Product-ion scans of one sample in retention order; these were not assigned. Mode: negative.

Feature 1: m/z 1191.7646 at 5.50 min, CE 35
strong (>30%): 915.595 969.604
medium (5-30%): 607.402 221.154 292.929 313.884 724.392 1112.447 427.995 370.395

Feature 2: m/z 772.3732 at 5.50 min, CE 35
strong (>30%): 594.381 158.975 462.283 100.933 726.478
medium (5-30%): 115.920 358.651 303.128 329.381 457.149

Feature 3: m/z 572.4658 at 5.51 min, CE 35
strong (>30%): 572.466 526.337 164.071 480.296 164.927
medium (5-30%): 321.046 133.068 319.968 407.142 284.272

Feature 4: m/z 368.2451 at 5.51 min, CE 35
strong (>30%): 324.092 296.097 224.076
medium (5-30%): 199.044 268.066 94.928 276.012 238.091

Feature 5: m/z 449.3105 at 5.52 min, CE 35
strong (>30%): 268.770 233.222 100.944 75.087 319.839 373.876 411.078 288.025 84.117 230.835

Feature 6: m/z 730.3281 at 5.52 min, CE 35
strong (>30%): 684.436 462.289 552.339 594.386 100.934
medium (5-30%): 158.975 326.038 396.834 302.122 401.467

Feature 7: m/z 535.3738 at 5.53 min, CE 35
strong (>30%): 89.024 100.933 198.096 436.175 265.109
medium (5-30%): 77.936

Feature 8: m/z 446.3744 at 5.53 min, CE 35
strong (>30%): 446.375
medium (5-30%): 174.955 112.985 163.076 68.995 242.942 158.974

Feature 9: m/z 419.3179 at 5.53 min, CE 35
strong (>30%): 89.024 357.281 148.956
medium (5-30%): 382.398 77.043 140.851 369.077 72.911 72.017

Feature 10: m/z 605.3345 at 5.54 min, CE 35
strong (>30%): 100.933 158.975 115.920
medium (5-30%): 112.985 104.056 403.385 567.907 266.320 221.795 233.195

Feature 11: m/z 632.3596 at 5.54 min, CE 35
strong (>30%): 158.975 100.933 101.885 630.423

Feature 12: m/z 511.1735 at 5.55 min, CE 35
strong (>30%): 333.072 465.168 102.956 315.062 238.930
medium (5-30%): 260.882 306.917 336.117 112.985 164.080

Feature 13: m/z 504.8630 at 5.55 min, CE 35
strong (>30%): 164.926 300.902
medium (5-30%): 174.955 75.902 140.148 148.101 459.283 217.116 75.904 127.070

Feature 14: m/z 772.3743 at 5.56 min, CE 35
strong (>30%): 594.382 462.285 158.975 726.478 100.933
medium (5-30%): 542.296 338.230 308.761 336.966 642.526

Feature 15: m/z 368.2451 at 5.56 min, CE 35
strong (>30%): 324.092 224.076 296.097 156.998
medium (5-30%): 180.094 274.290 317.051 69.909 263.266 241.984

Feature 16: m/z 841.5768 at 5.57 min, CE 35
strong (>30%): 397.309 399.271 428.273 275.988
medium (5-30%): 256.885 810.289 693.806 323.952 160.180 129.172

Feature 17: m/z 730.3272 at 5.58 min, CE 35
strong (>30%): 684.436 462.288 552.339 594.385 100.934
medium (5-30%): 115.921 158.976 375.240 300.731 257.757

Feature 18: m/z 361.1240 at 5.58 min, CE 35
strong (>30%): 61.988 173.403 147.310
medium (5-30%): 147.321 173.412 147.301 147.329 147.339 147.292 147.348

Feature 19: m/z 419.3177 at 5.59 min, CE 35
strong (>30%): 89.024 357.281 148.956
medium (5-30%): 379.953 68.934 91.128 72.903

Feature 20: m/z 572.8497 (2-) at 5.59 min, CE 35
strong (>30%): 173.410 173.400 164.926
medium (5-30%): 174.955 368.889 232.913 526.334 380.742 242.944 201.350

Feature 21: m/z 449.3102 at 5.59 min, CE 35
strong (>30%): 252.962 316.082 374.113 313.839 123.138 380.346 292.698

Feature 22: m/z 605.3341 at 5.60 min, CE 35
strong (>30%): 100.933 158.975 115.920
medium (5-30%): 365.680 270.783 534.006 149.942 86.945

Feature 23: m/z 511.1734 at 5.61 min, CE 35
strong (>30%): 465.169 333.072 102.956 238.931 112.985
medium (5-30%): 306.918 117.014 155.199 225.999 288.785

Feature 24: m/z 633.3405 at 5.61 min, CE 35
strong (>30%): 227.884 551.221 171.979 413.324 424.270 630.532 313.856 130.073

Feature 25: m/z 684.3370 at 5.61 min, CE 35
strong (>30%): 506.323 112.985 638.413 453.794 490.949
medium (5-30%): 546.615 328.864 105.987 80.108 112.990

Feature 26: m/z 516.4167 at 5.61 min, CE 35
strong (>30%): 367.196 89.941 111.122 96.026

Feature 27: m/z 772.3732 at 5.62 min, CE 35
strong (>30%): 462.285 726.478 158.975 594.383 100.933 276.703 115.920
medium (5-30%): 748.357 548.380 557.446

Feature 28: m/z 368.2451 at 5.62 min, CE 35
strong (>30%): 324.092 224.076 296.097 268.066 199.044
medium (5-30%): 278.848 156.998 287.036 291.743 97.088

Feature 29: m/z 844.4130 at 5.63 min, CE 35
strong (>30%): 613.832 520.884 575.851 681.366 793.702 538.023 174.900 100.933 212.261 107.143

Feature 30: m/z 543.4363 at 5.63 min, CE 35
strong (>30%): 324.921 127.102 459.851 274.133 99.095 408.357 76.089 146.123 147.948

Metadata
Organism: Homo sapiens
Instrument: Obitrap ID-X Tribrid
Study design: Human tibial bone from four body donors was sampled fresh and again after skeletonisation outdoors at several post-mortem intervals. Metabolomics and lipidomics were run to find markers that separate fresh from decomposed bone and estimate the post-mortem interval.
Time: 790 days post-mortem
Method: HILIC, negative ESI, metabolomics
Material: tibial bone
Clinical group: deceased body donor
Decomposition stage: Skeletonised
Title: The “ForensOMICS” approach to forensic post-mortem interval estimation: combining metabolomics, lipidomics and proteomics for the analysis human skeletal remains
